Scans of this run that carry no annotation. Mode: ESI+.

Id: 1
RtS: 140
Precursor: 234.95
# mz | rel. int. [%]
53.20 | 48.3
66.36 | 54.9
101.02 | 62.6
107.98 | 50.5
130.94 | 49.4
140.64 | 57.1
162.92 | 51.7
174.98 | 50.5
178.93 | 52.7
186.93 | 57.1
198.93 | 56.1
200.92 | 100.0
201.95 | 50.5
204.94 | 48.3
208.92 | 52.7
214.45 | 64.8
216.93 | 92.3
221.28 | 54.9
//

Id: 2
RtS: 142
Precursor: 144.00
# mz | rel. int. [%]
94.74 | 5.1
102.96 | 44.4
115.97 | 53.5
124.98 | 58.6
133.98 | 100.0
134.64 | 22.2
134.94 | 47.5
134.96 | 43.4
136.10 | 23.2
//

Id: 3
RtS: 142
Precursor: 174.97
# mz | rel. int. [%]
50.47 | 17.5
51.40 | 15.8
78.08 | 16.1
115.96 | 18.6
120.95 | 31.6
133.96 | 19.9
133.99 | 16.1
134.94 | 25.4
136.94 | 15.8
138.95 | 71.5
140.96 | 17.2
152.95 | 32.6
156.96 | 57.7
158.97 | 16.8
163.97 | 21.3
166.96 | 16.5
171.96 | 17.2
174.97 | 100.0
//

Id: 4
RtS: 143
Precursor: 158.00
# mz | rel. int. [%]
88.95 | 31.6
89.93 | 33.9
97.96 | 27.5
106.96 | 79.0
107.00 | 32.7
113.96 | 36.8
116.97 | 28.1
124.97 | 81.3
125.48 | 31.6
133.98 | 100.0
134.94 | 26.9
134.96 | 56.7
134.98 | 31.0
135.96 | 32.2
138.96 | 29.2
142.99 | 89.5
143.49 | 29.8
143.99 | 42.1
//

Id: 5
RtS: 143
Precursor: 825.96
# mz | rel. int. [%]
250.91 | 24.3
254.92 | 35.1
259.95 | 34.4
275.89 | 35.1
553.95 | 23.0
557.98 | 26.3
563.95 | 27.7
579.94 | 23.0
581.97 | 26.3
628.70 | 25.0
637.22 | 31.8
657.93 | 25.7
694.95 | 27.7
787.89 | 27.0
821.97 | 31.1
823.03 | 29.7
824.35 | 35.1
825.97 | 100.0
//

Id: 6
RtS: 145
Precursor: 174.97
# mz | rel. int. [%]
58.37 | 15.4
93.84 | 18.3
97.96 | 29.2
106.97 | 15.1
122.95 | 15.7
124.97 | 15.1
133.98 | 22.9
134.39 | 15.4
134.94 | 25.1
137.00 | 16.3
138.95 | 51.4
143.48 | 16.0
152.95 | 22.9
156.96 | 66.0
158.97 | 16.6
163.96 | 18.3
170.23 | 15.4
174.97 | 100.0
//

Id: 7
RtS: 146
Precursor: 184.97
# mz | rel. int. [%]
88.96 | 16.9
106.96 | 35.7
115.97 | 55.1
116.97 | 24.2
124.98 | 34.1
125.97 | 16.6
126.47 | 22.3
129.95 | 19.4
129.98 | 17.2
133.98 | 100.0
134.94 | 24.8
134.98 | 19.8
138.96 | 33.8
142.99 | 51.9
143.98 | 18.8
144.50 | 19.1
156.97 | 26.8
171.99 | 17.2
//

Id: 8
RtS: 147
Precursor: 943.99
# mz | rel. int. [%]
263.03 | 18.6
395.49 | 35.3
424.48 | 25.8
442.50 | 30.5
454.99 | 19.8
484.80 | 28.7
506.93 | 18.6
507.49 | 28.1
507.52 | 38.3
589.68 | 28.7
685.41 | 28.7
696.80 | 21.0
771.39 | 22.8
782.60 | 28.1
790.00 | 18.0
791.29 | 19.2
943.98 | 100.0
944.06 | 39.5
//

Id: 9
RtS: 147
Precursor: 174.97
# mz | rel. int. [%]
73.54 | 20.2
106.97 | 24.6
107.00 | 20.7
107.96 | 24.6
109.17 | 28.1
122.95 | 22.2
130.94 | 29.6
132.94 | 32.0
133.98 | 28.6
134.94 | 22.7
138.95 | 74.4
139.95 | 23.2
139.97 | 19.7
140.95 | 27.1
156.96 | 100.0
158.87 | 22.2
170.91 | 20.7
174.97 | 86.7
//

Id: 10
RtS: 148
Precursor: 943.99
# mz | rel. int. [%]
296.76 | 25.3
395.48 | 31.9
424.99 | 27.5
433.49 | 29.1
451.47 | 25.3
452.00 | 31.3
498.54 | 20.3
498.62 | 20.9
524.30 | 27.5
564.93 | 18.1
565.94 | 18.1
736.64 | 20.9
791.21 | 22.5
845.65 | 18.1
922.01 | 21.4
943.99 | 100.0
944.11 | 25.3
944.22 | 22.5
//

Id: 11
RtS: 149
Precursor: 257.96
# mz | rel. int. [%]
97.17 | 71.7
98.00 | 56.5
130.70 | 52.2
151.58 | 52.2
160.96 | 52.2
175.91 | 67.4
183.12 | 47.8
190.42 | 60.9
195.90 | 64.1
198.93 | 56.5
200.92 | 57.6
214.94 | 48.9
216.93 | 100.0
234.95 | 63.0
236.95 | 94.6
237.95 | 64.1
238.94 | 54.3
252.96 | 52.2
//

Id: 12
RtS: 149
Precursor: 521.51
# mz | rel. int. [%]
107.98 | 58.6
164.96 | 69.3
189.98 | 69.3
201.59 | 74.7
233.93 | 81.3
248.45 | 56.0
283.48 | 100.0
292.47 | 61.3
321.46 | 82.7
348.47 | 80.0
388.36 | 76.0
412.84 | 60.0
416.85 | 70.7
427.54 | 92.0
433.93 | 57.3
451.50 | 58.6
455.80 | 61.3
509.80 | 58.6
//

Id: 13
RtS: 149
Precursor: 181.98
# mz | rel. int. [%]
53.99 | 33.1
88.07 | 37.5
88.95 | 48.5
97.96 | 33.8
101.54 | 42.7
107.04 | 38.2
115.97 | 36.0
116.93 | 58.1
124.97 | 100.0
133.98 | 77.9
142.93 | 33.8
142.98 | 66.9
152.95 | 30.9
154.98 | 28.7
156.97 | 32.3
170.96 | 30.2
174.99 | 34.6
176.98 | 41.9
//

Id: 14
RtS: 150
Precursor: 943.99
# mz | rel. int. [%]
57.51 | 9.2
88.10 | 11.7
395.49 | 19.0
442.49 | 36.2
480.51 | 23.9
545.95 | 13.5
598.88 | 20.3
658.01 | 28.2
734.69 | 22.1
742.18 | 28.8
776.60 | 16.0
809.10 | 23.9
815.99 | 21.5
854.61 | 20.9
859.49 | 12.3
886.74 | 12.9
943.98 | 100.0
944.00 | 74.9
//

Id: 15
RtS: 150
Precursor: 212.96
# mz | rel. int. [%]
73.31 | 33.3
86.67 | 30.3
88.95 | 32.1
106.97 | 49.1
115.97 | 100.0
116.94 | 29.7
117.97 | 40.0
118.98 | 32.1
124.97 | 31.5
133.98 | 93.9
134.97 | 30.9
137.94 | 36.4
138.96 | 30.3
142.99 | 31.5
163.96 | 29.7
172.97 | 67.3
192.44 | 38.2
212.92 | 32.1
//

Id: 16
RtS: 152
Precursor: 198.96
# mz | rel. int. [%]
46.95 | 16.7
71.70 | 18.6
120.95 | 39.7
122.95 | 42.3
133.98 | 17.0
138.96 | 42.9
140.96 | 37.5
141.97 | 18.0
150.96 | 19.6
152.95 | 16.7
156.96 | 70.4
158.97 | 23.0
166.95 | 17.0
174.97 | 100.0
175.98 | 18.0
175.99 | 18.3
176.98 | 31.9
177.98 | 17.0
//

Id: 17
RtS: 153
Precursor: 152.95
# mz | rel. int. [%]
46.62 | 18.5
102.97 | 38.6
116.93 | 78.2
127.20 | 31.9
128.91 | 8.4
134.94 | 55.5
136.96 | 31.1
152.95 | 100.0
//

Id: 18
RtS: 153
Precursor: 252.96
# mz | rel. int. [%]
60.32 | 19.5
69.75 | 18.8
115.18 | 17.9
138.97 | 20.8
142.43 | 18.8
168.40 | 22.1
174.27 | 20.8
180.92 | 44.8
183.91 | 22.1
188.02 | 18.8
198.93 | 60.1
200.92 | 20.5
208.92 | 18.5
216.94 | 90.3
218.94 | 19.8
234.95 | 100.0
235.95 | 42.8
252.96 | 27.6
//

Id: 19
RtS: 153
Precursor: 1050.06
# mz | rel. int. [%]
129.05 | 100.0
130.06 | 36.7
132.92 | 42.2
132.93 | 26.7
457.62 | 48.9
657.94 | 34.4
749.71 | 34.4
824.97 | 43.3
910.53 | 40.0
943.96 | 43.3
944.98 | 23.3
974.33 | 24.4
982.58 | 27.8
999.66 | 12.2
1005.93 | 47.8
1006.07 | 33.3
1006.80 | 41.1
1007.59 | 11.1
//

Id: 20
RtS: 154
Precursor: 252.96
# mz | rel. int. [%]
100.74 | 19.7
110.98 | 19.0
119.84 | 16.8
137.34 | 22.6
149.13 | 17.4
169.42 | 16.5
173.09 | 18.1
194.46 | 17.4
198.93 | 83.5
198.97 | 17.4
208.93 | 20.0
216.94 | 100.0
223.44 | 16.5
234.95 | 71.6
235.95 | 30.6
236.95 | 19.0
247.92 | 19.0
252.96 | 31.6
//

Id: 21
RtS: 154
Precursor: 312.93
# mz | rel. int. [%]
159.91 | 46.0
174.90 | 49.0
224.88 | 46.0
230.93 | 44.0
258.90 | 76.0
259.90 | 47.0
260.94 | 45.0
261.92 | 64.0
263.92 | 52.0
264.91 | 44.0
271.15 | 49.0
276.91 | 100.0
278.90 | 73.0
278.94 | 48.0
290.90 | 55.0
294.71 | 51.0
294.92 | 79.0
295.92 | 61.0
//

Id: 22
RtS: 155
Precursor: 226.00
# mz | rel. int. [%]
50.39 | 30.8
90.97 | 43.9
97.99 | 38.3
104.96 | 100.0
107.82 | 50.5
120.95 | 58.0
122.97 | 70.1
136.95 | 37.4
138.97 | 35.5
152.95 | 32.7
162.94 | 34.6
164.98 | 44.8
174.98 | 38.3
181.95 | 34.6
184.97 | 31.8
197.92 | 38.3
200.95 | 56.1
210.98 | 38.3
//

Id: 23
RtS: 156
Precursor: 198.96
# mz | rel. int. [%]
50.21 | 24.9
62.11 | 30.5
84.13 | 21.8
110.01 | 21.3
120.95 | 22.3
134.94 | 21.3
138.95 | 100.0
140.95 | 21.8
142.91 | 22.8
156.96 | 39.1
157.96 | 23.9
158.98 | 34.0
164.26 | 26.4
168.93 | 21.8
174.97 | 47.2
175.98 | 23.9
176.98 | 21.3
194.99 | 35.0
//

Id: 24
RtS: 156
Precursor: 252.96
# mz | rel. int. [%]
60.05 | 22.6
112.92 | 23.1
125.99 | 26.7
140.92 | 23.1
174.99 | 24.0
177.55 | 24.0
196.41 | 25.3
198.93 | 94.1
199.93 | 35.3
208.93 | 34.8
210.31 | 28.5
212.93 | 25.3
216.94 | 62.9
234.95 | 100.0
236.91 | 25.8
236.95 | 33.0
239.95 | 25.8
252.95 | 62.5
//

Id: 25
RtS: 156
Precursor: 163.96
# mz | rel. int. [%]
88.95 | 44.4
97.95 | 35.7
106.97 | 47.6
115.97 | 34.9
124.98 | 50.0
125.30 | 46.8
127.94 | 50.8
133.98 | 100.0
134.94 | 41.3
134.98 | 50.8
135.94 | 31.7
136.94 | 44.4
137.96 | 37.3
142.98 | 88.9
143.49 | 50.8
143.98 | 33.3
152.95 | 38.1
154.96 | 45.2
//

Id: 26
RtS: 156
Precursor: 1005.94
# mz | rel. int. [%]
201.33 | 51.2
257.20 | 36.4
377.89 | 19.8
502.04 | 28.1
566.97 | 29.8
627.26 | 33.1
731.93 | 27.3
735.95 | 38.8
790.00 | 40.5
829.91 | 41.3
843.64 | 31.4
922.03 | 33.1
944.00 | 100.0
944.06 | 28.1
944.99 | 51.2
945.08 | 28.1
1005.96 | 70.3
1006.02 | 66.9
//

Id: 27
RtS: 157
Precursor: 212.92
# mz | rel. int. [%]
46.34 | 30.8
88.96 | 32.1
89.45 | 30.8
97.96 | 36.5
106.96 | 100.0
107.47 | 39.0
115.97 | 35.8
120.98 | 31.4
124.97 | 86.2
133.98 | 62.9
134.48 | 34.6
136.94 | 37.1
142.92 | 32.7
142.98 | 61.0
154.95 | 34.6
154.97 | 39.0
191.94 | 32.7
194.91 | 52.2
//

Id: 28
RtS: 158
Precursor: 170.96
# mz | rel. int. [%]
47.94 | 28.8
49.04 | 29.7
97.96 | 50.4
112.17 | 39.6
115.97 | 41.4
116.93 | 45.0
116.99 | 37.8
117.93 | 44.1
118.94 | 43.2
124.98 | 36.9
125.98 | 54.9
133.98 | 81.1
134.94 | 37.8
135.00 | 54.1
136.93 | 32.4
142.98 | 41.4
152.95 | 100.0
163.97 | 42.3
//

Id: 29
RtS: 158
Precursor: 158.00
# mz | rel. int. [%]
97.96 | 30.1
103.37 | 33.2
106.97 | 28.0
107.00 | 27.0
113.97 | 28.0
115.97 | 50.2
116.93 | 33.2
122.95 | 31.6
124.97 | 82.4
133.98 | 61.7
134.48 | 30.6
134.94 | 51.8
142.99 | 100.0
143.49 | 30.1
143.99 | 24.9
147.98 | 24.9
152.95 | 46.1
153.59 | 25.4
//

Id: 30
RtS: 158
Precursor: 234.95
# mz | rel. int. [%]
97.99 | 29.3
122.95 | 29.3
125.48 | 32.7
152.93 | 31.3
156.97 | 30.0
160.90 | 33.3
178.92 | 35.3
180.92 | 36.0
187.42 | 34.7
198.93 | 52.7
199.70 | 50.0
199.92 | 34.7
200.96 | 42.0
208.93 | 35.3
211.94 | 33.3
216.94 | 100.0
232.97 | 42.7
234.95 | 48.7
//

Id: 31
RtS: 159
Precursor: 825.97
# mz | rel. int. [%]
93.84 | 34.0
333.94 | 43.0
339.88 | 33.0
400.76 | 40.0
431.95 | 34.0
469.91 | 40.0
495.59 | 34.0
495.77 | 48.0
527.98 | 34.0
579.93 | 42.0
581.95 | 36.0
603.98 | 51.0
612.76 | 35.0
625.25 | 33.0
693.93 | 44.0
703.93 | 39.0
767.29 | 47.0
825.98 | 100.0
//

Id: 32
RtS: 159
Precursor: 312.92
# mz | rel. int. [%]
83.20 | 44.4
113.22 | 34.9
153.20 | 44.4
173.06 | 35.7
227.88 | 37.3
228.89 | 38.9
254.87 | 35.7
258.73 | 42.8
258.90 | 85.7
260.93 | 34.1
263.91 | 44.4
276.90 | 38.1
276.93 | 36.5
277.42 | 34.1
282.91 | 44.4
294.92 | 100.0
295.91 | 47.6
312.93 | 56.3
//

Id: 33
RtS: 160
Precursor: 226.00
# mz | rel. int. [%]
113.03 | 31.2
120.95 | 66.4
121.28 | 37.5
122.97 | 32.0
134.94 | 42.2
138.93 | 40.6
138.97 | 40.6
150.92 | 43.8
156.98 | 100.0
163.00 | 31.2
174.98 | 37.5
184.96 | 74.2
201.44 | 34.4
201.94 | 32.0
204.94 | 29.7
209.94 | 31.2
212.92 | 41.4
219.06 | 33.6
//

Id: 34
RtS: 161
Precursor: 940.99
# mz | rel. int. [%]
374.84 | 10.9
428.85 | 95.7
478.32 | 52.2
498.51 | 73.9
525.91 | 82.6
617.69 | 100.0
621.19 | 23.9
639.93 | 56.5
695.65 | 73.9
711.73 | 58.7
729.81 | 52.2
756.42 | 65.2
766.65 | 37.0
778.94 | 100.0
779.95 | 78.3
869.72 | 45.7
881.99 | 54.3
937.24 | 39.1
//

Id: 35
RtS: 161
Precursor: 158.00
# mz | rel. int. [%]
67.07 | 33.3
90.09 | 34.6
97.96 | 94.4
106.96 | 29.6
111.92 | 30.9
115.97 | 93.2
116.47 | 32.7
116.93 | 46.9
120.94 | 30.2
124.97 | 100.0
127.52 | 35.8
133.98 | 90.1
134.48 | 38.9
134.94 | 56.2
138.95 | 37.6
142.99 | 61.1
143.49 | 40.7
148.95 | 38.3
//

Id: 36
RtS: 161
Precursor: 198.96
# mz | rel. int. [%]
59.99 | 28.7
82.28 | 30.5
120.96 | 28.7
121.99 | 40.2
134.95 | 29.3
134.96 | 23.6
138.95 | 80.5
139.95 | 35.6
140.96 | 42.5
141.53 | 25.9
151.47 | 36.2
152.96 | 33.3
156.96 | 100.0
166.43 | 24.1
174.98 | 84.5
176.97 | 37.4
176.99 | 25.3
192.97 | 32.2
//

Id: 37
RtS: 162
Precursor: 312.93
# mz | rel. int. [%]
73.99 | 27.0
120.93 | 30.3
156.89 | 28.6
193.90 | 31.3
229.88 | 27.0
237.87 | 25.4
249.94 | 29.7
261.91 | 24.9
264.39 | 25.4
273.89 | 27.6
274.93 | 24.9
276.91 | 76.2
290.89 | 31.3
292.90 | 27.0
294.92 | 100.0
295.91 | 30.8
295.92 | 26.5
312.93 | 55.7
//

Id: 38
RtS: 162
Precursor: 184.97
# mz | rel. int. [%]
88.95 | 43.9
97.96 | 67.4
98.96 | 38.6
106.96 | 53.0
116.47 | 42.4
124.98 | 71.2
125.48 | 42.4
133.93 | 40.2
133.98 | 100.0
134.98 | 48.5
135.04 | 42.4
135.96 | 40.2
135.98 | 40.2
138.96 | 56.1
142.98 | 46.2
148.96 | 43.9
158.97 | 40.2
170.97 | 40.2
//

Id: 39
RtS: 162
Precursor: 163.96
# mz | rel. int. [%]
88.96 | 59.8
97.96 | 71.7
98.96 | 52.2
106.96 | 66.3
115.97 | 54.3
116.93 | 51.1
120.96 | 44.6
124.98 | 50.0
133.98 | 100.0
134.48 | 44.6
134.94 | 47.8
136.94 | 58.7
138.95 | 39.1
142.98 | 54.3
143.47 | 51.1
152.95 | 83.7
156.96 | 48.9
163.98 | 47.8
//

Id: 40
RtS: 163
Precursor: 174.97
# mz | rel. int. [%]
75.71 | 29.2
97.96 | 26.5
120.94 | 38.8
124.97 | 20.8
133.98 | 23.1
134.48 | 23.8
134.94 | 39.2
138.96 | 65.8
140.96 | 38.1
141.60 | 20.8
142.99 | 41.2
143.98 | 20.8
148.97 | 23.1
152.96 | 22.7
156.96 | 83.4
157.96 | 48.5
173.46 | 22.3
174.97 | 100.0
//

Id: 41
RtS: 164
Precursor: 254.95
# mz | rel. int. [%]
47.45 | 18.2
99.10 | 20.4
102.50 | 19.0
174.99 | 24.8
181.47 | 19.7
182.11 | 22.6
190.42 | 18.6
198.93 | 41.2
208.92 | 20.4
216.94 | 87.9
217.93 | 19.3
222.94 | 23.4
234.95 | 100.0
235.95 | 31.4
236.96 | 23.0
239.94 | 18.2
252.95 | 28.8
253.01 | 20.4
//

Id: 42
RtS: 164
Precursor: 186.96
# mz | rel. int. [%]
96.94 | 30.2
97.95 | 35.7
98.97 | 44.4
115.97 | 34.9
116.93 | 57.1
120.94 | 36.5
124.97 | 100.0
125.48 | 42.1
128.95 | 29.4
128.97 | 30.2
133.98 | 78.6
138.96 | 34.1
141.04 | 31.7
146.46 | 42.8
152.95 | 31.0
155.46 | 31.7
168.93 | 35.7
173.97 | 34.9
//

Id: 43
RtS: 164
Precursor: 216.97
# mz | rel. int. [%]
75.83 | 50.0
85.73 | 41.2
110.18 | 37.3
120.96 | 100.0
138.95 | 42.2
140.91 | 30.4
152.95 | 39.2
166.97 | 47.1
167.61 | 53.9
168.98 | 30.4
174.99 | 36.3
183.12 | 36.3
186.91 | 43.1
186.92 | 39.2
192.44 | 46.1
192.96 | 38.2
192.99 | 36.3
212.92 | 42.2
//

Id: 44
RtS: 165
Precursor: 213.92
# mz | rel. int. [%]
75.45 | 31.3
98.96 | 31.9
106.96 | 52.4
115.97 | 59.5
118.94 | 27.6
124.97 | 49.7
125.97 | 64.8
133.90 | 31.3
133.98 | 100.0
134.04 | 26.5
135.47 | 30.8
142.99 | 28.1
143.49 | 33.5
144.00 | 27.6
151.92 | 26.5
172.98 | 27.0
174.98 | 30.3
183.93 | 28.1
//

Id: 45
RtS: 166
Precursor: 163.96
# mz | rel. int. [%]
53.58 | 41.4
88.96 | 100.0
119.43 | 37.9
124.98 | 41.4
125.55 | 9.5
133.98 | 87.1
134.95 | 50.0
134.98 | 50.0
139.96 | 43.1
140.03 | 37.1
142.98 | 80.2
143.48 | 41.4
143.99 | 48.3
145.79 | 29.3
146.21 | 11.2
151.99 | 47.4
156.97 | 40.5
157.96 | 30.2
//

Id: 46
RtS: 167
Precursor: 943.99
# mz | rel. int. [%]
132.99 | 14.6
321.92 | 29.2
339.47 | 38.9
368.46 | 41.7
380.34 | 27.8
391.97 | 28.5
395.97 | 8.3
545.95 | 12.5
567.93 | 13.9
677.98 | 21.5
759.78 | 27.8
765.13 | 24.3
770.02 | 18.8
788.59 | 26.4
921.97 | 14.6
927.94 | 5.6
944.00 | 100.0
944.12 | 52.8
//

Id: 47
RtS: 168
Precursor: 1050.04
# mz | rel. int. [%]
129.05 | 100.0
195.11 | 24.5
410.19 | 23.0
524.06 | 18.7
661.94 | 17.3
688.03 | 15.8
743.67 | 20.1
752.19 | 33.8
790.05 | 20.9
793.63 | 26.6
838.60 | 9.4
873.08 | 30.9
880.58 | 34.5
943.99 | 25.9
949.32 | 20.9
982.56 | 13.0
1005.94 | 33.8
1011.50 | 15.8
//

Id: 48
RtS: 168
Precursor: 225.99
# mz | rel. int. [%]
55.68 | 40.4
71.10 | 38.5
82.47 | 17.3
120.96 | 14.4
133.93 | 40.4
134.94 | 29.8
135.94 | 46.1
138.97 | 48.1
140.98 | 49.0
145.91 | 57.7
150.10 | 31.7
154.87 | 48.1
154.94 | 42.3
156.98 | 100.0
166.95 | 42.3
174.98 | 18.3
184.97 | 36.5
198.01 | 37.5
//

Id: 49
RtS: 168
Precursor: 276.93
# mz | rel. int. [%]
79.64 | 24.7
103.06 | 41.6
152.95 | 32.0
162.95 | 24.7
173.92 | 29.2
189.94 | 35.4
198.93 | 34.8
199.93 | 28.1
202.94 | 32.6
212.95 | 24.7
218.44 | 27.0
218.94 | 24.2
219.92 | 32.6
234.95 | 100.0
237.92 | 25.9
252.91 | 25.9
252.97 | 28.7
254.98 | 25.3
//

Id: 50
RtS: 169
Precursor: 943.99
# mz | rel. int. [%]
126.05 | 15.1
230.64 | 17.3
249.00 | 14.7
312.46 | 19.5
386.46 | 18.6
395.51 | 21.6
411.39 | 17.3
451.50 | 27.7
470.82 | 23.8
658.97 | 13.4
677.99 | 13.0
697.19 | 12.1
788.68 | 11.3
789.98 | 15.6
924.92 | 12.5
934.85 | 15.1
944.00 | 100.0
944.19 | 20.3
//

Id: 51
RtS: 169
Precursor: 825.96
# mz | rel. int. [%]
215.70 | 29.0
230.68 | 34.1
315.89 | 31.9
447.84 | 31.9
515.22 | 32.6
516.03 | 40.6
581.97 | 33.3
582.91 | 31.2
601.92 | 25.4
602.71 | 31.9
617.69 | 37.7
618.79 | 28.3
674.05 | 34.8
690.00 | 36.2
693.93 | 28.3
695.01 | 29.0
713.95 | 24.6
825.97 | 100.0
//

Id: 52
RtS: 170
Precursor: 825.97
# mz | rel. int. [%]
108.85 | 38.7
263.90 | 43.4
324.93 | 36.8
327.41 | 34.9
359.90 | 33.0
436.96 | 31.1
456.98 | 32.1
470.93 | 31.1
581.97 | 34.0
583.95 | 36.8
605.56 | 38.7
615.23 | 49.0
674.91 | 39.6
693.94 | 33.0
803.62 | 37.7
825.96 | 100.0
826.05 | 33.0
826.10 | 32.1
//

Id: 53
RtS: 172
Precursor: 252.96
# mz | rel. int. [%]
113.73 | 19.2
144.12 | 18.1
167.80 | 20.2
174.99 | 31.6
198.93 | 25.9
198.96 | 19.9
199.95 | 18.4
216.93 | 25.5
217.94 | 19.2
218.94 | 27.7
223.91 | 20.2
231.43 | 28.4
231.91 | 20.9
232.92 | 19.5
234.95 | 100.0
236.90 | 18.8
236.95 | 29.8
252.96 | 29.1
//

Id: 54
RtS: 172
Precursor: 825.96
# mz | rel. int. [%]
166.02 | 26.5
194.95 | 25.7
198.09 | 36.8
245.90 | 26.5
284.88 | 31.6
469.92 | 27.2
469.98 | 35.3
580.26 | 38.2
580.94 | 29.4
580.99 | 35.3
581.91 | 28.7
582.03 | 27.2
654.29 | 34.6
682.71 | 39.7
694.05 | 34.6
742.69 | 34.6
789.99 | 26.5
825.97 | 100.0
//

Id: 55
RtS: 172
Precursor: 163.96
# mz | rel. int. [%]
97.96 | 50.0
115.97 | 64.9
116.94 | 53.2
118.56 | 17.0
121.94 | 38.3
124.97 | 100.0
134.94 | 47.9
142.41 | 59.6
143.20 | 19.2
145.96 | 73.4
146.22 | 23.4
//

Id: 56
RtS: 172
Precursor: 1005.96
# mz | rel. int. [%]
185.54 | 21.2
507.91 | 32.1
545.92 | 25.5
603.92 | 24.8
634.74 | 27.0
675.95 | 21.9
748.22 | 23.4
789.99 | 24.8
804.06 | 31.4
839.28 | 24.8
844.71 | 24.8
876.63 | 29.9
882.05 | 21.2
896.58 | 29.2
943.97 | 36.5
944.99 | 22.6
946.06 | 27.0
1005.97 | 100.0
//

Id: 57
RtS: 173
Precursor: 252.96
# mz | rel. int. [%]
46.70 | 18.3
135.00 | 18.0
136.95 | 29.2
172.96 | 19.9
174.98 | 19.1
177.89 | 18.8
180.92 | 25.3
198.93 | 67.9
199.93 | 22.1
200.92 | 22.6
208.93 | 40.9
216.94 | 51.0
217.94 | 24.8
222.88 | 17.2
234.95 | 100.0
234.99 | 36.0
235.95 | 31.6
252.95 | 40.1
//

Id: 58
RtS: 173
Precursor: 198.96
# mz | rel. int. [%]
95.67 | 29.7
105.24 | 24.5
112.98 | 26.9
120.96 | 22.2
122.95 | 78.8
134.94 | 24.1
138.95 | 37.3
139.95 | 25.5
143.41 | 23.1
146.96 | 33.0
154.86 | 27.4
156.96 | 22.2
157.00 | 30.2
158.97 | 52.8
174.97 | 100.0
175.24 | 24.1
176.98 | 49.5
178.93 | 29.7
//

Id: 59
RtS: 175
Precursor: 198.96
# mz | rel. int. [%]
53.30 | 29.0
57.39 | 31.1
61.00 | 30.0
61.93 | 24.2
69.14 | 24.7
89.52 | 31.1
122.95 | 32.1
134.95 | 24.2
138.96 | 40.5
140.96 | 31.6
156.97 | 89.0
157.97 | 31.6
163.97 | 31.1
170.10 | 26.3
170.96 | 47.4
174.97 | 100.0
176.98 | 30.5
192.99 | 24.7
//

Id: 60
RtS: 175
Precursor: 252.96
# mz | rel. int. [%]
48.16 | 22.3
48.74 | 24.0
112.99 | 21.5
122.95 | 24.4
141.22 | 22.3
167.92 | 24.0
172.96 | 24.0
174.16 | 22.3
183.92 | 26.0
187.93 | 22.7
198.93 | 100.0
208.93 | 34.7
216.92 | 25.6
216.94 | 78.1
218.93 | 31.0
234.94 | 89.6
235.96 | 38.8
252.96 | 38.0
//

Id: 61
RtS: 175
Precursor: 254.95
# mz | rel. int. [%]
73.94 | 18.7
78.14 | 20.1
123.42 | 23.1
127.16 | 20.1
133.99 | 21.1
161.81 | 20.1
186.94 | 18.7
198.93 | 53.1
216.94 | 38.4
218.94 | 26.9
230.93 | 22.1
234.95 | 100.0
235.95 | 23.1
238.92 | 19.0
239.92 | 18.7
240.02 | 21.8
252.77 | 20.1
252.94 | 30.6
//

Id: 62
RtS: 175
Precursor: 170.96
# mz | rel. int. [%]
49.51 | 48.2
63.05 | 33.1
66.87 | 34.5
87.12 | 21.6
103.36 | 40.3
105.07 | 35.3
107.96 | 38.1
115.97 | 30.9
116.93 | 39.6
118.94 | 30.9
125.94 | 28.1
128.83 | 28.1
133.98 | 39.6
134.94 | 100.0
138.67 | 22.3
150.92 | 23.7
152.97 | 28.8
170.97 | 23.7
//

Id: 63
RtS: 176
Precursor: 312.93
# mz | rel. int. [%]
97.41 | 59.3
113.94 | 45.0
146.91 | 62.6
158.93 | 49.4
181.60 | 46.1
194.95 | 58.3
217.07 | 48.3
230.94 | 48.3
246.91 | 63.7
249.93 | 45.0
258.89 | 93.4
260.89 | 48.3
273.88 | 50.5
276.91 | 100.0
294.92 | 86.8
295.19 | 56.1
296.93 | 51.7
312.93 | 83.5
//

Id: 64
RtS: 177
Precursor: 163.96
# mz | rel. int. [%]
62.01 | 48.1
88.95 | 54.6
97.96 | 47.2
98.46 | 81.5
106.96 | 45.4
115.97 | 59.3
116.93 | 46.3
120.94 | 36.1
124.98 | 57.4
125.99 | 33.3
131.60 | 45.4
133.98 | 50.9
134.94 | 56.5
134.96 | 43.5
142.99 | 100.0
144.49 | 55.6
160.91 | 37.0
163.97 | 89.8
//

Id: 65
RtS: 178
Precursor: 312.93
# mz | rel. int. [%]
122.92 | 28.8
157.11 | 36.2
187.94 | 30.5
192.77 | 24.3
203.48 | 32.8
206.43 | 26.0
211.93 | 27.7
217.91 | 31.1
258.90 | 27.7
264.90 | 26.0
268.90 | 27.7
272.89 | 24.3
276.44 | 28.8
276.91 | 24.9
278.89 | 41.8
290.92 | 28.8
294.92 | 100.0
297.92 | 23.7
//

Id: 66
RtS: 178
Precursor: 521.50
# mz | rel. int. [%]
95.03 | 43.1
100.11 | 52.9
173.01 | 45.1
250.91 | 45.1
291.92 | 43.1
348.48 | 45.1
348.99 | 45.1
358.46 | 68.6
382.32 | 52.9
393.80 | 50.0
395.49 | 100.0
404.88 | 52.9
410.17 | 53.9
418.68 | 54.9
446.85 | 40.2
453.94 | 47.1
474.81 | 41.2
509.89 | 42.2
//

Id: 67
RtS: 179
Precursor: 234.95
# mz | rel. int. [%]
104.96 | 33.3
115.97 | 49.3
138.96 | 33.3
140.91 | 39.8
148.08 | 32.6
174.99 | 35.5
175.95 | 37.7
180.92 | 68.1
183.94 | 40.6
195.44 | 37.0
198.93 | 68.8
200.95 | 33.3
204.95 | 36.2
208.92 | 35.5
216.94 | 73.2
217.94 | 81.2
232.95 | 37.7
234.96 | 100.0
//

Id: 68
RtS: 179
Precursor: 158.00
# mz | rel. int. [%]
88.96 | 53.7
106.97 | 54.7
107.96 | 66.3
115.97 | 70.5
116.93 | 53.7
120.96 | 43.2
124.98 | 61.0
125.13 | 50.5
125.48 | 55.8
133.98 | 63.1
134.48 | 57.9
134.94 | 47.4
134.98 | 44.2
140.97 | 46.3
142.99 | 55.8
143.98 | 46.3
145.48 | 65.3
152.96 | 100.0
//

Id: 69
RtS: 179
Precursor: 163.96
# mz | rel. int. [%]
49.06 | 36.0
97.96 | 34.4
106.96 | 46.4
115.97 | 46.4
116.47 | 45.6
116.93 | 37.6
116.97 | 40.0
124.98 | 34.4
125.97 | 36.8
133.98 | 100.0
134.48 | 43.2
134.94 | 36.0
142.98 | 42.4
143.49 | 37.6
143.98 | 36.0
154.96 | 40.0
155.46 | 39.2
163.79 | 37.6
//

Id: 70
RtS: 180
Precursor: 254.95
# mz | rel. int. [%]
51.52 | 21.2
65.78 | 18.5
91.50 | 21.2
105.79 | 18.8
108.82 | 18.8
131.02 | 19.2
180.92 | 32.3
191.94 | 21.5
196.92 | 21.2
198.93 | 26.1
200.93 | 20.8
208.93 | 32.7
216.93 | 76.2
232.44 | 20.4
234.95 | 100.0
235.95 | 36.2
240.94 | 25.4
252.96 | 21.9
//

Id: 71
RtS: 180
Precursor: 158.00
# mz | rel. int. [%]
86.19 | 15.3
88.96 | 17.9
97.96 | 17.3
104.41 | 15.0
106.91 | 14.4
108.95 | 16.4
113.96 | 14.1
115.97 | 21.3
116.93 | 39.5
120.94 | 27.4
124.98 | 27.7
125.48 | 19.3
133.98 | 100.0
134.03 | 20.8
134.95 | 15.0
134.96 | 17.6
142.98 | 26.2
152.95 | 36.6
//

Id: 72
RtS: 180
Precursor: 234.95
# mz | rel. int. [%]
133.99 | 30.5
158.09 | 29.4
158.99 | 28.8
160.45 | 26.6
166.93 | 28.8
168.92 | 53.7
170.93 | 33.3
174.95 | 36.2
184.97 | 28.2
186.94 | 33.3
191.95 | 35.6
198.47 | 29.9
199.93 | 27.1
200.93 | 36.2
201.95 | 31.6
216.95 | 53.1
232.96 | 50.3
234.95 | 100.0
//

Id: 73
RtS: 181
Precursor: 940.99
# mz | rel. int. [%]
150.95 | 32.8
272.11 | 100.0
442.48 | 63.9
498.49 | 82.0
507.48 | 57.4
507.52 | 44.3
526.77 | 86.9
679.07 | 67.2
698.68 | 52.4
710.69 | 62.3
745.12 | 80.3
750.19 | 57.4
858.04 | 70.5
877.11 | 62.3
902.02 | 55.8
903.12 | 70.5
928.62 | 49.2
928.99 | 27.9
//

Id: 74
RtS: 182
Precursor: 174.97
# mz | rel. int. [%]
60.76 | 30.2
73.46 | 30.2
102.06 | 31.9
106.97 | 34.1
116.93 | 63.7
120.94 | 31.9
120.95 | 31.9
124.97 | 32.4
127.95 | 32.4
134.98 | 31.3
138.95 | 100.0
156.96 | 69.8
157.97 | 47.8
158.97 | 29.1
164.97 | 30.2
170.41 | 31.9
172.96 | 35.7
174.97 | 82.4
//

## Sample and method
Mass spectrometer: maXis
Run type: blank
Project: ICBG Stuffs Upload
Accession: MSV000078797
